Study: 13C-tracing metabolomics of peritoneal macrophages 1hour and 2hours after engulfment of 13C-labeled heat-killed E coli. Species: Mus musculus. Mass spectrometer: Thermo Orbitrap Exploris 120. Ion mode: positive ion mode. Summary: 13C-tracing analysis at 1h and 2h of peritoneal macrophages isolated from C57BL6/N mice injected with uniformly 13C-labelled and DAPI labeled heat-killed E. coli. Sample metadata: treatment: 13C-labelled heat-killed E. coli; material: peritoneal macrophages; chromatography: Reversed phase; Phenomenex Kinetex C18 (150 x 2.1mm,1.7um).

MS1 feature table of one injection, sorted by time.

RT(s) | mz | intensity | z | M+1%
42 | 130.050 | 4.9e5 | 1 | 7
42 | 174.957 | 1.0e5 | - | -
42 | 471.024 | 6.0e4 | - | -
42 | 138.122 | 5.4e5 | - | -
42 | 381.986 | 2.2e5 | 1 | 12
42 | 100.076 | 2.1e5 | - | -
42 | 302.020 | 1.0e5 | - | -
42 | 351.013 | 5.4e4 | - | -
42 | 560.079 | 2.5e5 | 1 | 24
42 | 344.014 | 1.5e5 | - | -
42 | 218.984 | 1.2e5 | - | -
42 | 331.054 | 8.3e4 | - | -
42 | 99.014 | 7.5e4 | - | -
42 | 229.907 | 6.3e4 | - | -
42 | 384.151 | 5.5e4 | - | -
43 | 443.986 | 2.3e5 | - | -
43 | 259.021 | 7.9e4 | - | -
43 | 88.076 | 6.0e4 | - | -
43 | 176.055 | 5.9e4 | - | -
43 | 291.907 | 5.6e4 | - | -
43 | 236.957 | 1.1e5 | - | -
43 | 177.958 | 7.9e4 | - | -
43 | 268.140 | 6.2e4 | - | -
43 | 349.018 | 1.2e5 | - | -
43 | 74.060 | 7.7e4 | - | -
43 | 172.956 | 2.9e5 | - | -
43 | 195.968 | 1.2e5 | - | -
43 | 284.134 | 5.3e4 | - | -
44 | 146.027 | 2.9e5 | - | -
44 | 187.000 | 2.8e5 | - | -
44 | 193.930 | 1.5e5 | - | -
44 | 234.957 | 1.2e5 | - | -
44 | 224.948 | 1.2e5 | - | -
44 | 174.953 | 8.4e4 | - | -
44 | 211.941 | 8.2e4 | - | -
44 | 90.008 | 6.8e4 | - | -
44 | 131.930 | 6.2e4 | - | -
44 | 210.009 | 5.7e4 | - | -
44 | 132.105 | 5.6e4 | - | -
44 | 104.053 | 1.2e5 | - | -
